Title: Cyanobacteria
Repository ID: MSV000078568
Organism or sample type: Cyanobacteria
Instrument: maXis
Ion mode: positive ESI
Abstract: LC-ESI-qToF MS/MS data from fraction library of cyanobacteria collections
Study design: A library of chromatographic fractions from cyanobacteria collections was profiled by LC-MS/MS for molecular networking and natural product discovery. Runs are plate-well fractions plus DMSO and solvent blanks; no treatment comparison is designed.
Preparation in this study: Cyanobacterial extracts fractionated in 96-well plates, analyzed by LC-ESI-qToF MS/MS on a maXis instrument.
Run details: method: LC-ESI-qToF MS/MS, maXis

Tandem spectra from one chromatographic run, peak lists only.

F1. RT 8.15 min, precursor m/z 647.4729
Ion m/z	343.192	344.198	623.244	189.157	645.235	286.312	361.202	645.387	221.126	331.246	213.160	495.409	475.328	435.223	115.074	229.141	329.701	340.900	203.122	251.024	111.044	175.148	232.063	611.447	189.135	277.173	279.125	495.250	504.237	137.061	227.133	213.125	251.116	263.160	325.145	200.042
rel_int	999	210	87	78	76	68	66	65	63	62	60	55	54	52	50	50	50	50	49	49	46	46	46	45	44	44	44	44	44	43	43	42	42	42	42	41

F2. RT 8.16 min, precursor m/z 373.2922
Ion m/z	194.116	175.151	268.136	243.175	371.256	121.064	333.289	355.188	237.182	285.230	235.148	143.084	189.127	235.069	115.046	330.215	209.146	252.079	181.101	200.155	202.171	245.091	311.675	171.040	370.239	137.091	158.962	91.054	171.115	201.032	324.321	338.055	107.969	229.162	258.192	267.206
rel_int	999	982	982	965	965	914	897	897	881	881	863	846	829	829	813	813	779	779	745	745	745	745	745	728	728	711	711	694	694	694	694	694	677	677	677	660

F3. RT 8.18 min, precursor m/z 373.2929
Ion m/z	321.211	371.248	339.219	355.256	340.302	339.283	130.997	266.250	265.254	131.088	247.239	125.125	309.212	358.157	103.022	179.079	180.095	189.130	292.190	143.103	137.093	170.076	231.133	351.226	371.147	209.129	334.245	211.148	244.141	340.250	171.095	199.145	285.225	134.101	167.078	268.169
rel_int	999	909	685	518	512	474	429	429	384	378	378	371	352	352	346	346	333	333	333	326	320	320	314	307	301	288	288	282	282	282	275	275	275	269	269	269

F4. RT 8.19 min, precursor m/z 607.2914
Ion m/z	547.231	475.212	548.240	502.232	549.260	476.210	447.251	551.261	504.236	491.254	534.198	278.806	487.222	378.708	489.240	605.398	229.077	531.240	219.035	181.085	133.101	524.235	201.006	284.135	328.243	520.246	329.271	376.266	470.200	189.135	535.151	273.087	359.265	463.226	151.080	179.066
rel_int	999	507	496	384	241	219	202	194	168	158	158	147	147	138	130	128	124	124	119	117	113	113	111	111	111	111	107	107	107	104	102	100	100	100	98	98

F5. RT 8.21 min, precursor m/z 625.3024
Ion m/z	623.247	538.249	465.228	565.243	451.210	522.259	521.252	503.239	491.208	493.257	537.243	466.232	566.242	539.257	547.236	523.231	453.218	536.239	548.234	492.217	494.263	623.376	509.204	373.274	506.237	449.262	452.212	526.253	475.245	407.243	607.252	581.262	541.838	563.236	622.352	161.135
rel_int	999	562	469	418	367	339	333	331	325	322	322	310	270	246	240	233	214	193	191	189	187	174	165	161	153	149	149	146	144	138	138	134	132	132	132	131

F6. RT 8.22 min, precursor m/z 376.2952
Ion m/z	321.207	374.272	357.297	265.252	130.998	339.214	339.283	357.227	283.259	340.217	373.272	299.202	340.279	334.159	338.743	212.136	295.304	108.091	238.182	237.133	244.144	169.091	340.305	353.262	247.243	107.085	162.127	322.218	163.096	259.127	109.101	167.091	177.121	335.232	123.112	198.121
rel_int	999	602	464	431	390	293	279	273	246	229	225	222	215	212	209	205	202	192	188	185	182	178	178	172	168	165	165	165	161	161	158	158	158	158	155	155

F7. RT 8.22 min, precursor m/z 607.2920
Ion m/z	548.236	475.208	547.232	325.211	503.232	502.231	605.242	549.242	474.236	534.235	476.214	492.247	326.215	488.213	516.230	604.396	491.196	501.225	519.228	550.263	529.230	314.274	353.681	360.220	326.180	432.313	333.266	430.287	460.224	531.336	245.120	376.766	473.236	589.421	555.924	197.109
rel_int	999	977	968	869	460	449	401	375	330	246	229	223	220	215	209	209	198	183	181	178	175	166	166	166	158	158	155	155	147	147	144	144	141	141	138	135

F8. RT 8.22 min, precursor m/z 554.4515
Ion m/z	376.270	376.770	321.207	244.150	339.294	198.123	552.371	551.350	377.275	535.413	339.218	207.131	371.270	322.208	396.784	245.143	528.344	524.823	130.999	112.029	265.247	112.989	415.281	291.231	380.258	490.354	507.792	181.098	340.213	123.109	378.266	395.258	237.114	241.050	344.208	377.783
rel_int	999	448	229	223	183	160	136	127	120	109	102	90	88	85	85	84	82	81	79	78	76	75	75	73	73	73	73	72	72	70	70	70	67	67	67	67

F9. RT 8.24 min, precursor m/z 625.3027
Ion m/z	565.239	623.246	538.251	451.211	539.256	493.260	466.236	521.252	566.249	492.217	537.247	465.229	494.257	547.236	523.229	491.212	453.223	522.253	343.181	467.239	536.227	475.243	503.245	548.236	415.263	568.236	355.171	451.278	623.018	567.245	479.229	549.230	207.013	563.214	223.161	225.148
rel_int	999	977	806	713	550	530	518	481	466	427	369	339	322	320	278	254	239	239	230	227	210	164	164	161	154	151	149	149	149	146	144	144	137	137	134	132

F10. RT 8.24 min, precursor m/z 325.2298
Ion m/z	277.219	147.116	193.164	259.202	278.225	305.126	241.849	323.252	149.093	161.135	241.119	247.130	279.227	323.146	234.221	246.225	263.230	131.084	184.224	203.182	113.965	282.243	136.117	179.170	241.193	322.238	264.232	162.132	323.215
rel_int	999	563	533	504	504	504	456	456	446	446	446	437	408	398	388	388	388	378	378	378	369	369	359	359	339	339	320	262	252

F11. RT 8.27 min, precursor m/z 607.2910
Ion m/z	325.209	605.240	326.212	500.221	529.229	548.240	530.225	605.417	475.218	547.231	501.229	499.236	412.359	478.232	531.201	327.216	293.065	533.380	349.171	545.210	555.194	519.239	518.232	207.105	297.165	335.123	465.177	502.234	573.336	219.944	411.354	484.216	157.093	446.267	464.843	467.232
rel_int	999	297	272	214	206	187	180	139	136	127	119	118	97	86	83	82	79	78	74	74	73	72	68	67	65	64	64	64	64	63	63	61	60	60	60	60

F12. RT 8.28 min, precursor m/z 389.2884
Ion m/z	301.176	260.174	261.175	302.180	371.253	372.259	289.176	277.176	292.163	220.142	273.183	135.074	300.169	219.133	110.031	387.247	223.132	263.159	179.066	387.182	259.165	257.148	275.156	318.179	180.106	216.144	246.163	262.176	123.039	344.256	176.119	258.161	290.184	165.085	166.092	115.960
rel_int	999	985	236	206	179	103	83	79	78	75	71	67	66	63	58	55	48	48	44	40	38	35	35	32	31	30	30	29	28	28	28	26	25	25	24	22

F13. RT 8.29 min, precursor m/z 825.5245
Ion m/z	697.390	779.435	517.275	698.401	823.542	737.419	780.444	387.118	755.431	518.288	590.300	823.470	301.092	604.319	575.290	807.464	467.173	549.266	427.161	589.294	463.222	421.180	550.260	701.376	331.269	181.045	315.098	503.229	365.209	538.255	171.100	369.245	699.399	383.144	457.206	616.320
rel_int	999	797	525	317	303	278	250	247	236	233	222	216	213	208	185	185	168	168	166	163	160	157	157	157	154	152	149	149	143	143	140	140	140	138	138	138

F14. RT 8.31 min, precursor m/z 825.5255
Ion m/z	779.436	697.394	517.276	698.400	780.438	421.185	518.280	781.437	315.104	823.451	751.442	657.345	807.468	589.299	755.427	451.268	285.146	699.394	343.138	329.112	327.112	631.336	175.144	519.282	531.251	442.180	291.104	349.286	535.244	503.230	658.370	823.518	495.289	673.393	808.463	671.372
rel_int	999	859	700	406	300	216	197	160	147	137	136	129	129	125	122	120	118	117	111	110	109	109	105	105	103	101	99	99	96	95	94	94	90	90	90	88

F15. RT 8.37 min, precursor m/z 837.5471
Ion m/z	679.396	733.441	226.946	495.560	680.407	569.331	804.487	386.186	385.176	505.350	135.081	750.401	382.288	138.023	752.396	169.099	237.145	728.849	369.206	426.194	429.162	470.248	361.200	473.223	511.288	137.091	803.492	420.326	439.385	451.238	623.381	127.034	520.701	582.339	643.477	693.447
rel_int	999	906	840	644	626	616	616	588	570	560	532	523	513	504	495	485	485	485	476	476	476	476	467	467	467	457	457	448	448	448	448	439	439	439	439	439

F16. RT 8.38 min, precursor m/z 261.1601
Ion m/z	245.227	259.283	133.062	203.120	258.275	179.100	240.118	231.167	100.068	190.817	188.975	106.011	181.165	95.098	194.111	134.935	99.906	124.003	165.060	189.094	259.119	116.007	243.163	150.960	221.120	207.130	239.095	175.025	212.122	221.920	175.154	207.168
rel_int	999	840	767	767	767	753	753	738	710	695	666	652	652	637	623	608	594	594	594	594	594	579	579	565	565	550	550	536	536	536	507	507

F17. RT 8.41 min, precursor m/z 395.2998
Ion m/z	235.128	347.254	236.130	349.262	348.256	177.120	209.107	241.139	157.103	223.057	173.131	267.169	147.111	319.203	325.210	211.124	194.124	213.122	151.070	193.120	197.998	227.042	370.223	110.031	205.193	264.094	229.086	383.265	123.039	265.156	357.153	137.990	178.124	296.139	197.111	255.128
rel_int	999	282	163	104	74	72	69	59	57	54	52	52	51	50	47	46	44	44	40	40	40	40	40	39	39	38	37	37	36	36	36	35	35	35	34	34

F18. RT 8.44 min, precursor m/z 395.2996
Ion m/z	235.128	347.253	236.131	349.272	393.239	348.254	195.135	193.118	365.257	177.124	258.106	291.000	149.022	383.195	204.102	213.041	189.886	153.048	365.197	208.145	353.277	235.164	348.185	95.082	265.130	300.198	332.196	347.324	140.067	224.012	225.115	242.136	121.097	173.055	271.241	110.032
rel_int	999	403	290	138	87	85	82	81	76	71	59	57	54	54	52	51	50	49	49	48	48	47	46	45	45	42	42	42	41	41	41	41	40	40	40	38

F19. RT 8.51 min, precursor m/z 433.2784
Ion m/z	365.263	387.244	366.270	235.130	367.266	388.254	110.034	177.127	347.246	236.137	431.284	386.193	395.032	189.168	161.089	307.201	214.062	224.128	191.105	279.122	194.142	235.035	211.068	389.254	396.350	96.988	355.015	387.348	186.150	223.122	289.149	389.218	275.073	431.345	209.112	265.127
rel_int	999	398	223	190	129	121	106	99	69	67	61	55	52	50	49	49	48	48	47	47	46	46	45	45	43	42	42	42	41	41	41	41	40	40	39	39

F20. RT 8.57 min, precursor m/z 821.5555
Ion m/z	659.337	589.294	517.277	735.435	660.347	315.099	618.330	343.145	241.193	333.233	736.433	617.327	689.394	243.079	807.457	510.241	660.517	569.327	223.086	351.764	383.127	563.317	191.174	219.177	387.250	497.316	334.236	819.517	373.109	510.177	629.333	244.085	164.077	386.944	393.652	495.223
rel_int	999	494	487	348	310	251	230	223	218	210	192	182	182	172	172	169	164	159	154	154	149	149	143	143	143	143	141	141	136	136	131	128	125	125	125	125

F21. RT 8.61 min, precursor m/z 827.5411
Ion m/z	825.472	659.345	660.341	700.410	699.405	589.301	301.089	517.276	497.234	347.249	371.171	732.416	689.392	617.325	808.471	661.358	551.279	809.473	385.183	518.272	591.332	243.083	533.273	457.194	332.171	371.145	739.458	161.129	603.306	185.035	315.107	371.162	429.161	244.085	413.174	315.192
rel_int	999	860	643	568	451	429	420	364	340	337	309	303	292	284	284	275	270	270	267	264	259	248	242	237	231	231	231	225	223	220	220	209	209	206	206	203

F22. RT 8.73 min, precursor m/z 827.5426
Ion m/z	825.471	781.443	519.282	701.362	783.458	333.245	441.259	381.144	407.160	226.942	699.408	824.466	503.205	129.056	560.872	702.390	624.396	649.452	649.984	741.414	704.562	378.193	468.302	742.401	797.695	383.124	147.118	289.184	584.408	517.276	606.485	633.347	191.069	471.338	648.498	782.584
rel_int	999	840	581	454	409	404	341	327	318	309	309	309	304	291	291	286	282	282	273	273	268	263	259	259	259	254	250	250	250	245	245	245	241	241	241	241

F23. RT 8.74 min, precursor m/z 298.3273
Ion m/z	228.231	161.972	185.040	251.194	134.981	140.925	109.097	257.248	163.111	162.977	226.949	201.096	251.093	255.156
rel_int	999	762	562	537	524	524	512	512	487	474	462	437	437	437

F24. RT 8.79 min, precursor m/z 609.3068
Ion m/z	550.255	551.258	477.223	435.213	478.231	450.239	535.233	463.213	552.263	533.315	533.252	551.354	536.235	565.280	479.234	607.425	537.247	409.159	462.194	560.227	547.086	591.249	491.240	229.168	189.056	448.813	144.186	242.115	243.215	314.164	479.289	607.241	129.052	335.097	191.138	381.222
rel_int	999	486	469	333	314	264	241	217	197	192	185	183	178	160	153	150	148	141	141	134	132	132	129	127	120	113	111	111	109	109	109	109	106	106	104	104

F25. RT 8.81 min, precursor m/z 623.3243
Ion m/z	551.263	550.252	531.239	559.230	605.267	477.224	475.214	503.244	560.251	485.229	486.215	549.251	185.133	265.143	479.239	532.237	621.399	515.248	533.254	579.229	313.280	335.260	421.229	474.249	552.273	607.429	293.160	361.169	367.140	516.252	267.130	152.065	267.176	606.273	179.146	430.255
rel_int	999	947	891	881	728	625	502	492	476	456	410	405	399	395	395	379	364	348	338	323	307	302	302	302	302	297	292	292	287	287	282	277	277	277	266	266

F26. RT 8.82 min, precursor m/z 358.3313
Ion m/z	105.069	122.096	111.074	246.136	216.003	246.186	283.123	297.219	268.276	173.131	314.214	158.165	288.953	295.191	294.221	148.074	356.175	181.978	279.222	355.240	182.126	293.242	315.199	194.080	315.899	356.288	147.075
rel_int	999	526	286	286	275	275	275	269	263	257	257	251	251	251	245	240	240	234	234	234	228	228	228	222	216	216	205

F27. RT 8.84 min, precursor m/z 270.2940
Ion m/z	187.145	95.003	203.055	223.167	131.067	179.167	207.162	193.989	158.965	193.125	251.201
rel_int	999	604	472	472	450	439	439	428	406	384	384

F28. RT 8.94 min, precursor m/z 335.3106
Ion m/z	333.242	235.128	333.278	294.170	122.052	145.097	281.201	267.999	176.071	177.164	273.952	317.223	132.981	151.068	272.797	237.120	129.140	151.141	289.224	333.328	125.132	291.737	203.137	321.306	115.076	134.997	113.057	129.987	230.057	329.752	177.018	261.242	313.206	295.031	263.195	333.202
rel_int	999	789	764	713	375	363	344	331	324	318	318	318	305	305	305	299	293	293	293	293	286	286	267	261	254	254	248	248	248	248	236	236	236	229	223	223

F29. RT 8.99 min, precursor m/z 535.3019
Ion m/z	533.257	474.242	435.257	505.249	447.222	448.221	507.277	506.227	433.205	463.240	478.240	365.259	461.219	491.334	463.290	267.036	448.267	505.284	209.043	420.192	364.194	517.250	346.209	477.222	253.829	509.305	345.121	191.021	218.965	533.408	159.115	231.779	295.110	394.206	461.262	119.089
rel_int	999	221	179	146	129	127	115	105	97	96	94	89	89	89	86	85	83	83	82	77	76	74	73	73	71	71	70	68	68	68	67	67	67	67	67	65

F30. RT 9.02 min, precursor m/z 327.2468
Ion m/z	248.243	266.255	284.278	265.256	283.267	279.236	201.038	163.141	177.164	185.944	224.253	273.107	325.332	154.128	200.173	213.182	270.125	106.075	164.145	141.131	324.329	325.142	135.110	247.243	139.107	241.208	325.305	145.100	267.254	112.084	307.271	140.114	325.253	178.156	223.197	245.228
rel_int	999	817	629	503	472	452	390	358	346	339	333	333	327	321	321	321	321	308	308	302	289	289	283	283	277	277	277	270	270	264	264	258	258	245	245	245

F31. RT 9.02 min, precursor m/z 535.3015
Ion m/z	533.254	474.241	507.269	435.250	508.271	505.257	461.267	434.253	447.216	475.240	436.257	461.230	462.268	186.963	477.218	506.225	512.283	433.202	520.247	122.103	518.217	366.183	260.134	465.283	307.194	337.133	532.395	379.336	405.201	445.241	518.262	403.203	450.240	150.142	172.117	201.111
rel_int	999	178	167	137	113	98	93	85	69	69	60	58	57	55	55	54	54	52	51	49	49	48	45	44	43	43	42	40	40	40	40	40	40	39	39	39

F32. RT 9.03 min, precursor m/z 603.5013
Ion m/z	321.209	339.220	322.213	129.068	601.404	550.254	551.348	149.102	333.144	183.083	533.248	258.196	197.996	273.174	347.232	211.146	228.891	340.219	453.239	463.869	119.091	210.138	231.170	440.333	535.266	549.370	285.197	320.910	323.233	467.283	249.884	305.237	323.132	368.166	303.144	536.275
rel_int	999	486	229	132	98	78	77	73	72	69	69	67	65	64	63	62	62	57	57	57	55	55	55	55	55	55	54	54	54	54	53	53	53	53	52	52

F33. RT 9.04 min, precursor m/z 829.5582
Ion m/z	827.493	741.416	517.274	589.293	519.298	701.386	742.419	591.308	743.423	811.488	603.319	810.475	371.158	425.204	518.279	809.476	497.301	371.129	385.180	620.369	520.292	590.296	548.245	343.139	739.409	539.292	569.274	149.126	435.218	648.377	133.098	617.336	631.339	702.395	731.421	549.259
rel_int	999	404	394	359	336	279	275	259	243	216	214	210	198	198	179	179	175	173	171	165	161	161	159	155	149	147	147	143	143	143	141	133	133	133	133	131

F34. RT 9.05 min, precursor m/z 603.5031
Ion m/z	321.208	339.220	322.213	340.223	313.271	349.237	265.256	601.357	313.170	249.180	265.152	333.732	343.200	302.239	153.050	347.216	432.784	590.776	600.730	362.236	139.107	275.126	452.218	185.154	350.245	384.247	415.236	418.125	126.829	137.058	585.472	251.134	522.276	590.118	173.134	283.263
rel_int	999	580	352	348	177	161	134	134	126	120	118	112	110	104	100	100	98	94	92	90	88	88	88	87	87	87	87	87	85	85	85	83	83	83	81	81

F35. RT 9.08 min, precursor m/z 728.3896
Ion m/z	710.333	711.334	725.457	712.336	726.459	634.319	603.466	724.450	723.444	650.315	713.341	711.461
rel_int	999	455	125	95	60	45	29	23	22	22	21	21

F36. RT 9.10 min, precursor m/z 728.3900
Ion m/z	710.337	711.333	725.461	634.310	726.464	501.230	474.258	427.269	712.353	313.266	406.307	650.314	597.342	463.261	521.149	679.557	726.325	205.053	454.286	368.196	368.288	636.320	349.285	343.219	623.304	696.224	522.463	216.169	646.519	223.098	152.111	230.130	271.241	508.290	529.223	679.520
rel_int	999	705	506	285	254	197	148	139	132	120	120	120	118	111	109	107	107	106	106	102	100	100	99	97	97	97	95	93	93	92	90	90	90	90	90	90

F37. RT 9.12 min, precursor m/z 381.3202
Ion m/z	365.319	109.101	366.326	127.110	215.182	161.130	133.100	378.789	297.270	231.208	122.096	253.194	151.108	159.112	379.281	121.099	149.129	175.149	199.150	243.211	203.173	163.147	202.165	281.226	229.196	123.950	219.212	231.043	177.130	378.226	204.145	67.918	131.086	134.103	174.943	241.196
rel_int	999	347	280	235	209	194	192	178	175	171	169	168	162	154	149	147	147	147	147	143	138	131	123	119	118	116	111	104	100	100	97	95	95	95	95	95

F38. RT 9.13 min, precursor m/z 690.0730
Ion m/z	467.348	467.844	468.349	407.282	485.360	437.335	406.289	688.429	279.159	227.178	687.455	436.831	131.085	339.197	469.358	670.472	391.269	72.913	385.244	415.776	412.376	606.275	161.092	92.944	105.030	191.053	438.322	590.327	278.288	354.247	437.822	438.278	509.215	356.227	411.357	444.200
rel_int	999	421	343	230	116	115	104	104	95	90	89	87	80	79	79	79	77	76	75	75	73	73	69	68	68	68	68	68	66	66	66	66	66	65	64	64

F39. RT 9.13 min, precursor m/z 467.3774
Ion m/z	465.316	465.248	261.226	464.855	117.071	407.313	214.216	311.268	194.935	156.064	452.359	277.187	464.559	320.215	465.481	189.020	394.276	140.116	276.700	209.117	296.242	447.351	216.023	242.281	391.196	406.272	428.353	174.099	384.150	395.772	295.195	433.443	133.059	366.297	426.740	458.696
rel_int	999	882	726	687	675	675	662	662	648	636	623	610	610	597	597	584	584	571	558	545	545	545	532	532	532	532	532	519	519	519	493	493	480	480	480	480

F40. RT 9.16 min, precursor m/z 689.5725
Ion m/z	467.347	467.850	676.341	600.338	686.398	468.348	357.205	407.320	313.269	203.168	551.008	517.322	343.223	485.353	245.153	289.177	477.274	121.093	394.300	198.046	673.149	278.139	437.830	687.444	149.131	273.195	467.941	291.187	278.092	392.094	468.858	137.056	195.074	278.281	408.301	414.256
rel_int	999	377	265	210	201	190	173	165	163	152	135	130	128	128	122	122	120	111	111	109	109	107	107	107	103	103	103	101	98	98	98	96	96	96	96	96
